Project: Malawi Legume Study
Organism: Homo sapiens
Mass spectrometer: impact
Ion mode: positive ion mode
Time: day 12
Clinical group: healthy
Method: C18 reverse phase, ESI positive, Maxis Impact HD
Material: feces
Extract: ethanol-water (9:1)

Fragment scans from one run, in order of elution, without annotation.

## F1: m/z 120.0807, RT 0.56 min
mass/charge	INTENSITY
103.0557	26
120.0820	100

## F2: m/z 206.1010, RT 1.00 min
mass/charge	INTENSITY
115.0565	8
118.0650	26
132.0842	10
144.0795	16
146.0622	60
170.0576	9
171.0688	9
184.9642	11
188.0710	100
189.0730	12

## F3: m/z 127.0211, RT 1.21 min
mass/charge	INTENSITY
84.9595	100
102.9690	16
110.0607	15
120.9803	45
121.0009	22

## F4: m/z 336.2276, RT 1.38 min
mass/charge	INTENSITY
99.9690	9
100.0755	9
146.0620	12
195.0387	11
203.0404	9
206.1144	19
207.1266	16
234.9279	10
293.0092	13
336.2269	100

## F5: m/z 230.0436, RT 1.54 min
mass/charge	INTENSITY
97.0799	7
153.0188	6
158.0628	9
160.9765	7
172.9520	7
193.9625	10
197.0166	8
203.0252	7
206.0201	7
230.0463	100

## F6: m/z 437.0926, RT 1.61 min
mass/charge	INTENSITY
99.0812	6
162.0556	11
192.0299	5
230.0438	100
231.0478	17
264.0158	6
297.1407	5
356.0214	6
395.0025	6
412.0774	5

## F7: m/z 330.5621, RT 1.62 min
mass/charge	INTENSITY
149.0602	44
162.0560	100
208.0597	27
210.0430	27
238.0398	21
254.0303	19
256.0513	14
264.0249	22
282.0306	52
300.0380	29

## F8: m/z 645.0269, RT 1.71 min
mass/charge	INTENSITY
118.9943	82
321.0639	70
327.1805	86
342.1471	100
423.9597	73
441.1914	66
503.3556	77
532.3821	73
576.3148	80
594.9659	66

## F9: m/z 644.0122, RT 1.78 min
mass/charge	INTENSITY
106.0397	14
317.8289	9
451.9500	9
471.9051	9
498.1115	9
503.1544	10
540.9580	11
561.2767	10
641.0096	10
644.0050	100

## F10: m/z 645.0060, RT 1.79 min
mass/charge	INTENSITY
298.1408	63
342.0383	68
342.8770	78
396.4844	73
425.3589	88
447.3583	63
483.8967	68
486.5250	78
580.0095	78
606.0284	100

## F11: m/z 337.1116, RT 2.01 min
mass/charge	INTENSITY
193.0015	89
199.1207	57
206.1164	74
228.0612	70
268.1291	78
276.1671	57
276.9183	100
291.1852	70
320.8249	70
332.2226	83

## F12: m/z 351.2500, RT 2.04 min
mass/charge	INTENSITY
128.1062	9
132.1026	10
144.0705	9
185.1660	9
202.1928	9
206.1186	100
207.1163	35
320.0736	9
349.7068	9
351.2484	47

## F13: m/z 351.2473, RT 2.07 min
mass/charge	INTENSITY
128.1048	14
149.0579	10
173.0918	6
202.1914	8
206.0910	7
206.1207	100
207.1201	12
246.0658	10
277.1924	7
351.2425	40

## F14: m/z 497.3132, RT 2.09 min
mass/charge	INTENSITY
147.0397	11
203.1292	11
233.1254	10
314.9227	10
377.2565	9
381.8965	10
417.9852	10
430.3813	10
439.8199	10
497.3119	100

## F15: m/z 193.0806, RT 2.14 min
mass/charge	INTENSITY
125.1356	9
128.0443	15
132.0443	7
133.0743	8
135.0449	16
146.0607	100
147.0677	18
159.0343	10
174.0515	23
193.0835	15

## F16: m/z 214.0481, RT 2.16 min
mass/charge	INTENSITY
84.9578	14
97.9902	8
99.0686	7
107.0860	14
119.0002	9
137.0112	8
143.9981	8
146.0519	10
162.0091	7
214.0471	100

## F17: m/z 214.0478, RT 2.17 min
mass/charge	INTENSITY
74.9301	7
84.9592	17
97.0275	9
147.0648	7
163.0789	9
167.0693	7
177.0878	7
186.9910	8
187.9978	7
214.0479	100

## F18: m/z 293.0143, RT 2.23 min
mass/charge	INTENSITY
108.0442	9
110.0704	8
145.0994	7
148.0521	8
158.0812	8
207.7708	11
218.9924	7
247.0072	7
267.1558	11
293.0109	100

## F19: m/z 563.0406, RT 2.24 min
mass/charge	INTENSITY
156.0122	6
272.0292	6
293.0138	100
294.0168	16
295.0144	9
311.0253	16
344.9961	8
363.0164	10
431.1943	7
472.6722	5

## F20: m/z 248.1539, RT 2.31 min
mass/charge	INTENSITY
112.1109	12
155.1181	32
210.0744	15
225.0923	100
226.0611	17
229.2039	14
230.2044	21
240.1398	17
243.0921	12
248.1521	39

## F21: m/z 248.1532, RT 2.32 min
mass/charge	INTENSITY
112.1115	5
119.0479	6
155.1183	25
163.0376	4
211.1167	6
225.0933	100
226.0968	15
229.2011	30
240.1420	5
248.1532	61

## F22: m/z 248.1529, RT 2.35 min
mass/charge	INTENSITY
119.0502	6
155.1178	29
212.1782	6
225.0917	100
226.0939	16
227.1498	6
229.2019	56
230.2056	7
240.1412	6
248.1527	95

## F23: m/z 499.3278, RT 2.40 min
mass/charge	INTENSITY
156.1220	5
206.1177	6
225.0890	13
226.0975	11
422.2160	6
467.2780	21
495.3028	5
496.3009	100
497.3021	28
499.3297	17

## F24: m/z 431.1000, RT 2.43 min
mass/charge	INTENSITY
152.0698	12
160.9904	15
185.1644	11
208.2021	11
245.0662	14
253.0419	21
271.0486	100
289.0591	18
290.0624	16
431.1041	75

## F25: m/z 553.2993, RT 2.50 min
mass/charge	INTENSITY
83.0887	10
100.0765	15
171.1540	10
210.0254	9
362.7651	10
425.9639	10
427.7509	10
460.7794	9
509.1434	10
553.2986	100

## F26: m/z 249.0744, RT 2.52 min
mass/charge	INTENSITY
84.0819	6
136.0363	7
168.0737	7
183.0604	6
189.0673	7
196.0838	8
225.0430	7
229.2214	9
241.0453	7
249.0706	100

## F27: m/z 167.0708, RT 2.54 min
mass/charge	INTENSITY
84.9576	59
102.9710	17
113.0336	10
122.0197	6
125.9904	9
138.9907	7
143.9786	6
143.9994	22
162.0088	39
167.0698	100

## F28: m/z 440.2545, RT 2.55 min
mass/charge	INTENSITY
147.0442	32
206.1226	27
223.1424	15
262.0308	10
276.2050	10
277.1920	18
294.2225	38
438.2457	8
438.2686	8
440.2525	100

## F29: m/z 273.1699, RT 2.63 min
mass/charge	INTENSITY
97.0299	8
184.9923	7
197.0045	7
201.0475	8
221.1014	13
243.0831	7
248.0047	7
248.9983	12
255.1601	9
273.1687	100

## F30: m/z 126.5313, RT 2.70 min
mass/charge	INTENSITY
84.9606	100
102.9700	22
109.0148	8
115.9462	7
118.9690	6

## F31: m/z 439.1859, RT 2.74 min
mass/charge	INTENSITY
201.0582	41
256.0594	22
310.9135	7
323.0963	19
382.9819	7
394.1727	7
422.1600	16
423.1620	8
430.1846	7
439.1846	100

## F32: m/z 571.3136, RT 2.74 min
mass/charge	INTENSITY
276.2118	15
345.9429	11
422.6728	13
443.0227	12
500.8137	11
521.5620	14
530.9046	11
543.2133	13
569.3179	100
571.3217	64

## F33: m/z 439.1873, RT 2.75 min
mass/charge	INTENSITY
201.0555	33
256.0621	20
257.0631	6
298.1098	10
315.1326	5
323.0916	22
410.1057	5
422.1544	9
423.1641	5
439.1847	100

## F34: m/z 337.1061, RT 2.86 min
mass/charge	INTENSITY
86.0978	4
101.0640	3
110.0713	5
136.0484	3
198.9707	3
261.1631	4
268.0530	4
269.1617	4
310.8979	4
337.1049	100

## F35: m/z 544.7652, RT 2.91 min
mass/charge	INTENSITY
187.1137	11
365.2845	11
404.8755	12
448.3376	14
457.1991	11
535.7627	88
536.2601	69
536.7645	13
542.7951	11
544.7710	100

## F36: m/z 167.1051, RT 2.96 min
mass/charge	INTENSITY
84.9595	100
102.9668	10
124.0758	11
125.9857	15
143.0463	10
143.9987	51
153.9914	11
155.0527	13
162.0139	10
163.9985	13

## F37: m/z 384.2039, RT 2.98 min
mass/charge	INTENSITY
134.0111	11
245.1069	10
251.9579	9
252.1828	10
260.1281	100
261.1240	12
278.9374	10
307.9963	10
323.8052	10
384.2047	66

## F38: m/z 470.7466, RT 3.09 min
mass/charge	INTENSITY
120.0819	9
162.1264	31
325.1217	7
338.9912	8
390.9118	9
432.3405	14
461.7452	24
462.2608	10
462.7421	13
470.7486	100

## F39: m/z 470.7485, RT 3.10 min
mass/charge	INTENSITY
140.1055	5
162.1270	9
347.0941	4
432.3504	6
452.7343	3
461.7422	15
462.2474	5
462.7432	7
468.2200	5
470.7497	100

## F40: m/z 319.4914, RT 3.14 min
mass/charge	INTENSITY
141.1149	67
162.1250	57
166.1222	41
182.0266	40
191.0440	35
219.0187	82
237.0299	100
242.0514	55
251.0609	43
259.2205	35

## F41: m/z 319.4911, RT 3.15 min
mass/charge	INTENSITY
97.0275	53
109.1044	100
141.1187	49
158.9995	49
182.9960	48
219.0156	100
242.0600	65
263.0583	82
291.2682	54
315.0368	50

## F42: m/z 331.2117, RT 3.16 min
mass/charge	INTENSITY
98.0522	2
123.0712	2
125.0738	2
141.9572	3
149.0607	11
156.0450	3
235.1278	2
236.1425	2
329.2004	7
331.2102	100

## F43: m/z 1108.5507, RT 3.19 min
mass/charge	INTENSITY
127.0376	4
255.2106	4
273.2173	4
1030.5140	5
1048.4629	7
1048.5260	19
1049.5366	17
1090.5500	3
1091.5576	4
1108.5499	100

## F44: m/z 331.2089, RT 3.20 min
mass/charge	INTENSITY
97.9919	6
187.0832	5
272.0659	6
280.0288	6
301.1125	7
302.1198	6
315.1180	5
322.1957	6
329.1895	18
331.2095	100

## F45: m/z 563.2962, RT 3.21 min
mass/charge	INTENSITY
121.0655	17
224.0599	21
457.2057	32
512.7344	16
526.7604	47
527.2505	23
535.7606	100
536.2601	61
536.7780	19
556.7684	22

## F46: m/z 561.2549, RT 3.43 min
mass/charge	INTENSITY
219.0226	40
237.0290	31
253.1946	18
279.0417	26
363.0647	26
423.0847	49
441.0899	61
471.2328	15
472.2357	13
561.2543	100

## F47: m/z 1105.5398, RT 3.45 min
mass/charge	INTENSITY
163.0591	3
255.2118	5
417.3437	3
779.3907	3
1065.5450	5
1066.5585	5
1102.5314	7
1103.0465	7
1103.5188	9
1105.5385	100

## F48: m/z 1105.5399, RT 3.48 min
mass/charge	INTENSITY
163.0614	4
417.3322	3
586.1044	3
793.9686	2
903.4784	3
1025.3536	2
1066.5389	5
1102.5670	9
1103.5104	5
1105.5372	100

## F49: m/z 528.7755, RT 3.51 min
mass/charge	INTENSITY
177.0545	7
181.1260	6
201.0214	5
268.9892	5
303.9803	5
438.0274	6
448.7392	5
479.1408	5
509.4091	5
528.7761	100

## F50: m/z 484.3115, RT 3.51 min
mass/charge	INTENSITY
121.1019	63
169.1001	100
185.0457	75
188.1436	65
200.0420	81
380.8966	98
392.4218	69
414.6579	71
441.1574	75
443.1519	73

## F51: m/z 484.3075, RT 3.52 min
mass/charge	INTENSITY
85.0284	7
168.1091	7
262.8716	8
344.9958	8
397.2110	8
438.3539	7
441.1232	9
441.1540	11
466.3033	8
484.3068	100

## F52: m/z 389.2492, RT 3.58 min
mass/charge	INTENSITY
124.9915	2
161.0890	3
165.0691	5
267.0663	2
277.8806	3
308.1307	3
329.1644	3
372.1600	3
387.2411	12
389.2521	100

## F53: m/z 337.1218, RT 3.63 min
mass/charge	INTENSITY
124.0762	32
125.0821	20
204.0272	27
207.0706	21
240.9540	21
297.0647	21
315.1389	28
324.1413	100
324.6503	45
326.1211	23

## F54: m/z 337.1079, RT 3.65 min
mass/charge	INTENSITY
126.0859	4
256.1504	3
280.0817	3
292.0796	3
309.1928	3
315.1289	3
324.1440	12
324.1796	4
328.2940	3
337.1073	100

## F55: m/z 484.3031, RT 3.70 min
mass/charge	INTENSITY
172.1312	5
194.0673	6
248.9773	5
282.1762	5
296.1118	7
318.9439	5
366.1424	5
381.0586	5
457.0296	5
484.3087	100

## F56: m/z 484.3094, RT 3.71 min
mass/charge	INTENSITY
110.0696	7
168.1051	10
284.9556	7
360.9639	8
383.1077	7
389.0070	8
419.9570	9
443.1514	10
468.2062	8
484.3059	100

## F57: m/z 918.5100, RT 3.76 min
mass/charge	INTENSITY
127.1585	15
219.0201	11
683.1414	11
740.0153	11
758.6379	14
787.1730	11
802.3300	11
900.5015	25
908.3406	11
918.5099	100

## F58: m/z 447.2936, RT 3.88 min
mass/charge	INTENSITY
164.0708	7
253.0861	7
337.0993	7
380.7869	7
396.0882	6
408.2291	7
430.2319	6
441.1785	7
445.2834	8
447.2904	100

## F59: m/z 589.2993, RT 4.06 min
mass/charge	INTENSITY
331.1662	10
343.1673	100
344.1686	17
406.2053	6
463.2072	9
464.2146	16
466.2395	7
470.0792	7
587.2782	14
589.3071	21

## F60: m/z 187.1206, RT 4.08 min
mass/charge	INTENSITY
126.0576	13
134.0128	8
135.9725	7
162.0109	9
163.1155	17
164.9898	8
177.0214	15
181.0159	7
181.1281	11
187.1235	100

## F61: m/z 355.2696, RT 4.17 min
mass/charge	INTENSITY
159.1203	13
163.1008	10
245.1537	11
247.1701	14
251.1015	11
289.1334	10
292.1794	10
294.0440	12
302.0203	10
355.2653	100

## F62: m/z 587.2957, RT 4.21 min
mass/charge	INTENSITY
343.1630	100
344.1768	22
346.1902	28
404.1990	27
406.2253	20
419.2195	16
462.1966	23
464.2213	22
467.2395	18
587.2912	35

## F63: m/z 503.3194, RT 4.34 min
mass/charge	INTENSITY
109.0965	7
273.0281	7
285.0287	7
356.9781	7
409.4182	8
423.6590	9
425.8816	7
479.8826	10
490.5799	7
503.3226	100

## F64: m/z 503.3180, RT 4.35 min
mass/charge	INTENSITY
168.9663	13
183.1140	10
259.8795	10
279.1259	11
290.0051	10
337.1006	9
357.0526	9
361.2833	9
363.1555	11
503.3167	100

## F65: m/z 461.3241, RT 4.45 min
mass/charge	INTENSITY
276.9141	5
342.1403	7
368.9703	4
386.4636	5
420.3773	4
432.3031	5
456.3255	6
458.3351	6
458.8299	7
461.3240	100

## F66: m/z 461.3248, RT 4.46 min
mass/charge	INTENSITY
162.1199	7
237.0352	9
238.8726	7
292.8804	8
311.9705	7
387.3203	11
403.7267	10
422.8186	8
436.0656	10
461.3274	100

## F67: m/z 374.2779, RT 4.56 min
mass/charge	INTENSITY
145.1013	5
159.1171	6
213.1643	6
239.1810	9
245.1553	8
254.2043	6
337.2526	6
355.2642	100
356.2669	28
374.2788	7

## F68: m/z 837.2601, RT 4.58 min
mass/charge	INTENSITY
136.9250	8
226.0265	8
355.2570	21
356.2739	11
430.2293	9
431.2754	100
432.2828	35
432.3190	8
433.2822	8
837.2602	21

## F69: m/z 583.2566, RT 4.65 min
mass/charge	INTENSITY
209.1103	15
239.1202	17
297.1243	55
299.1396	13
317.2132	10
346.2511	14
513.2773	14
555.1061	11
564.1557	10
583.2532	100

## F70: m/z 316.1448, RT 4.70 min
mass/charge	INTENSITY
99.9912	9
119.0981	9
149.0343	9
149.0602	100
150.0606	21
180.1053	18
233.2282	9
240.0541	13
268.0670	8
277.1001	8

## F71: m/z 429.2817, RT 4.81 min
mass/charge	INTENSITY
147.1141	10
159.1154	9
177.1714	8
183.1103	7
184.0105	7
189.0308	8
285.0399	9
332.2361	8
413.3081	32
429.2830	100

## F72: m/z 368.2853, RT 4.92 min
mass/charge	INTENSITY
90.0553	10
95.0880	13
125.0731	9
160.1025	11
177.0084	12
234.9555	11
267.1554	16
298.8456	13
306.3608	10
368.2841	100

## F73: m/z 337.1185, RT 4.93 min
mass/charge	INTENSITY
81.0688	77
163.0095	77
233.1138	100
301.9513	56
307.1505	60
321.8607	58
331.2171	65
335.1113	58
335.1773	81
335.2160	65

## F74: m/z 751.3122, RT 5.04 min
mass/charge	INTENSITY
205.1045	3
310.8848	3
329.0688	3
340.1389	4
349.1133	3
437.1965	100
438.1584	4
438.1972	19
439.2041	10
721.2585	4

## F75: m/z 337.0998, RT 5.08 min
mass/charge	INTENSITY
75.0458	89
81.0709	83
117.9964	74
219.0252	80
222.0821	74
261.2413	74
271.0467	97
284.0158	100
284.1249	74
290.0817	80

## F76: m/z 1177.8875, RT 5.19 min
mass/charge	INTENSITY
275.2027	2
339.2705	3
357.2808	100
358.2841	26
359.2878	3
375.2908	11
376.2941	2
785.5962	32
786.5989	17
787.6024	5

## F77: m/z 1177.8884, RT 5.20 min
mass/charge	INTENSITY
195.1394	3
339.2694	3
357.2808	100
358.2848	25
359.2893	4
375.2921	8
376.2946	2
785.5959	24
786.6001	13
787.6125	3

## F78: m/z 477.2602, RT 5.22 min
mass/charge	INTENSITY
395.2329	12
396.2287	9
413.2430	11
415.2795	7
431.2454	23
432.2538	7
449.2595	100
450.2618	27
451.2599	9
468.2866	8

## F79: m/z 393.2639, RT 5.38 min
mass/charge	INTENSITY
181.0817	10
188.1225	10
226.0927	8
274.9337	14
308.1011	9
312.0225	11
334.2050	13
345.1079	10
354.2082	9
393.2605	100

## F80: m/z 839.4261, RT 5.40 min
mass/charge	INTENSITY
100.9498	10
155.1184	9
266.8202	11
374.6789	9
385.2703	8
475.7564	13
507.2103	8
677.3685	15
683.6211	8
839.4268	100

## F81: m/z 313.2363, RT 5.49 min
mass/charge	INTENSITY
84.9605	4
149.0612	30
187.1073	7
242.1438	5
266.9145	5
279.2319	4
293.2111	20
295.2305	8
307.1473	5
313.2368	100

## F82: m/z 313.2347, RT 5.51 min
mass/charge	INTENSITY
91.0578	7
149.0611	28
160.0417	6
219.1342	6
223.9394	6
293.2136	47
294.2121	17
295.2191	11
301.1568	8
313.2357	100

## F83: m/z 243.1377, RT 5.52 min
mass/charge	INTENSITY
86.0975	10
145.0954	7
152.0752	10
165.0903	6
177.0164	9
193.0311	6
202.0175	7
224.1718	7
230.9879	9
243.1363	100

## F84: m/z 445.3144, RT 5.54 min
mass/charge	INTENSITY
117.0548	10
148.0742	14
182.0864	14
221.9269	12
274.1160	11
378.0066	10
407.0150	9
418.6620	13
422.0865	11
445.3157	100

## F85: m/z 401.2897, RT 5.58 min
mass/charge	INTENSITY
85.0283	7
95.0846	8
141.0687	6
179.0064	7
213.9317	8
248.2177	8
280.8216	7
344.0156	7
399.3169	10
401.2901	100

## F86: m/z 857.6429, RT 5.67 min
mass/charge	INTENSITY
293.1791	11
311.1918	45
312.1963	7
329.2012	54
330.2040	12
347.2133	38
583.4272	100
584.4318	36
585.4083	19
586.4097	9

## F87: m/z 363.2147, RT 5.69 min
mass/charge	INTENSITY
129.0979	8
187.0227	7
202.1073	6
257.1682	6
279.1477	6
312.0582	6
329.2101	5
359.6983	9
361.2876	6
363.2153	100

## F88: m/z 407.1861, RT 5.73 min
mass/charge	INTENSITY
84.9619	6
162.0567	6
184.0747	5
220.0350	6
320.9067	6
324.2014	10
340.0692	5
357.2326	6
405.2576	10
407.1839	100

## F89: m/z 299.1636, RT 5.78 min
mass/charge	INTENSITY
83.0903	8
123.1063	8
161.1337	6
181.1205	6
199.0749	7
275.1607	7
276.1078	8
282.2828	45
284.3026	15
299.1631	100

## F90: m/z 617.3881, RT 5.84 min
mass/charge	INTENSITY
245.9380	11
246.9144	8
247.9310	8
277.0979	10
331.9569	10
391.9782	8
525.3407	17
540.0107	14
558.0171	8
617.3907	100

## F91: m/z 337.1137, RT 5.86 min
mass/charge	INTENSITY
98.1072	80
132.0926	100
189.0204	69
203.0274	80
212.9590	94
227.9449	71
299.1548	97
303.6834	80
313.1104	80
319.1508	74

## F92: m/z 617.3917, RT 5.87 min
mass/charge	INTENSITY
229.9212	24
267.9406	32
277.0952	25
285.9562	26
292.9463	20
395.9671	21
413.9708	22
475.9969	28
540.0139	32
617.3935	100

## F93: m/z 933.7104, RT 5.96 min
mass/charge	INTENSITY
261.1037	7
337.2069	48
338.2096	9
343.2239	10
355.2175	100
356.2211	22
373.2281	9
635.4590	84
636.4621	34
637.4619	7

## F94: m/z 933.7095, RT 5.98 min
mass/charge	INTENSITY
319.1990	5
337.2079	41
338.2089	7
343.2249	7
355.2189	87
356.2217	16
373.2296	10
635.4589	100
636.4619	41
637.4647	8

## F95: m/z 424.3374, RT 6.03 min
mass/charge	INTENSITY
85.0292	22
147.1234	8
187.0604	8
239.1225	8
252.2679	12
307.1716	9
337.2121	14
354.8836	10
355.2900	7
424.3413	100

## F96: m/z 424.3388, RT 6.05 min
mass/charge	INTENSITY
85.0269	14
95.0846	6
192.9130	7
193.0274	6
252.2653	8
270.2632	9
347.2986	8
361.2308	7
422.3370	11
424.3437	100

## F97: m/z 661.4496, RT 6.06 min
mass/charge	INTENSITY
214.0644	13
229.1494	14
246.9254	13
248.8317	11
385.2023	18
523.4592	12
600.2299	11
627.9615	19
657.0414	12
661.4497	100

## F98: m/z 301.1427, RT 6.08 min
mass/charge	INTENSITY
111.0861	6
154.9707	7
155.1436	5
242.2915	5
257.2003	7
276.1583	6
282.2879	6
282.3147	8
297.0846	7
301.1459	100

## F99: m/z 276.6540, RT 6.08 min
mass/charge	INTENSITY
81.0670	8
130.0859	7
149.0254	100
151.1399	7
154.9419	10
158.0186	9
177.9760	10
217.2052	8
239.9379	9
258.1772	8

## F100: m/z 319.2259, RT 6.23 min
mass/charge	INTENSITY
97.0623	10
123.1190	10
151.0537	8
208.1360	10
238.1202	8
264.2676	9
275.1593	10
285.8492	7
287.1907	14
319.2295	100

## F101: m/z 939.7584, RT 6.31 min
mass/charge	INTENSITY
321.2124	9
339.2230	40
340.2264	8
345.2405	18
357.2340	48
358.2379	9
375.2446	20
639.4907	100
640.4941	40
641.4966	9

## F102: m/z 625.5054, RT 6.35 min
mass/charge	INTENSITY
322.2301	6
322.7315	3
323.2581	100
324.2610	20
325.2374	52
326.2399	8
622.0381	3

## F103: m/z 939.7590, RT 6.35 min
mass/charge	INTENSITY
321.2126	9
339.2233	46
340.2263	9
345.2408	10
357.2339	47
358.2382	10
375.2442	20
639.4912	100
640.4945	36
641.4762	17

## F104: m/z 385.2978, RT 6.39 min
mass/charge	INTENSITY
147.1222	10
148.0635	10
211.1364	7
298.2169	9
303.1926	20
321.1893	13
323.2531	9
325.2366	13
339.2166	12
385.2975	100

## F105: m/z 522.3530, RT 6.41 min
mass/charge	INTENSITY
104.1066	23
105.1113	4
124.9993	4
184.0747	82
185.0796	6
339.2892	5
341.3084	8
504.3459	5
520.3337	4
522.3578	100

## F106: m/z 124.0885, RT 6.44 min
mass/charge	INTENSITY
84.9583	14
124.0876	100

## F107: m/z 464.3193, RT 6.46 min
mass/charge	INTENSITY
140.0709	9
231.1341	11
292.2504	9
292.3066	47
293.3053	13
310.3157	22
311.3109	9
312.3262	14
327.3213	9
464.3221	100

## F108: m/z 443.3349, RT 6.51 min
mass/charge	INTENSITY
85.1003	9
95.0853	12
155.0128	7
173.0210	9
182.0800	7
271.0775	6
299.2518	7
339.2193	7
441.3898	8
443.3365	100

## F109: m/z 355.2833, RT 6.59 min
mass/charge	INTENSITY
112.0317	5
147.0844	9
220.9362	5
230.1659	5
293.2141	10
316.1620	6
336.2064	5
336.2423	9
353.2211	5
355.2834	100

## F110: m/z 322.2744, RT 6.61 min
mass/charge	INTENSITY
115.1092	4
135.1166	4
149.1386	5
151.1125	5
190.9667	4
206.8445	5
254.9794	4
274.9026	6
283.2637	6
322.2728	100

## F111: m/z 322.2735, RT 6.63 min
mass/charge	INTENSITY
83.0869	8
109.1046	9
138.1044	6
139.1156	7
140.9974	6
151.1043	9
240.1023	6
245.2334	7
279.1363	6
322.2731	100

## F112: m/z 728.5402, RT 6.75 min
mass/charge	INTENSITY
319.2005	2
337.2106	7
374.2608	25
374.7657	12
375.2644	2
377.2687	100
378.2723	14
551.4022	11
551.9025	8
552.4031	2

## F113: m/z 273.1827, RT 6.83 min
mass/charge	INTENSITY
87.0280	6
90.0649	6
103.0724	11
131.0053	6
146.1276	6
177.0048	6
230.2188	18
231.2234	22
271.3230	21
273.1807	100

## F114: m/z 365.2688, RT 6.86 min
mass/charge	INTENSITY
180.1055	7
198.1154	8
263.1973	7
271.0230	9
281.1214	9
303.1917	9
309.2807	8
323.2523	12
344.1857	10
365.2682	100

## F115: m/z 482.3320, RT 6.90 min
mass/charge	INTENSITY
154.0588	5
280.7599	7
310.3137	25
341.3098	100
342.3079	17
421.2830	9
464.3254	10
465.9064	5
480.3127	8
480.3381	8

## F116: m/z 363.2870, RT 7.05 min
mass/charge	INTENSITY
112.0290	85
130.0316	72
130.9994	70
163.0805	61
213.1345	57
279.0121	52
313.2772	52
317.7169	98
331.2829	100
342.7826	57

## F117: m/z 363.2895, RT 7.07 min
mass/charge	INTENSITY
122.0590	6
131.0041	6
149.0177	6
158.9552	6
185.0393	6
199.1085	6
223.0488	10
231.1407	6
339.2310	7
363.2872	100

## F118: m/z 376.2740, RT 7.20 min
mass/charge	INTENSITY
122.0694	30
186.9845	23
247.2440	40
254.1330	21
265.2529	100
266.2552	52
339.2893	26
374.1864	34
374.2712	32
376.2742	47
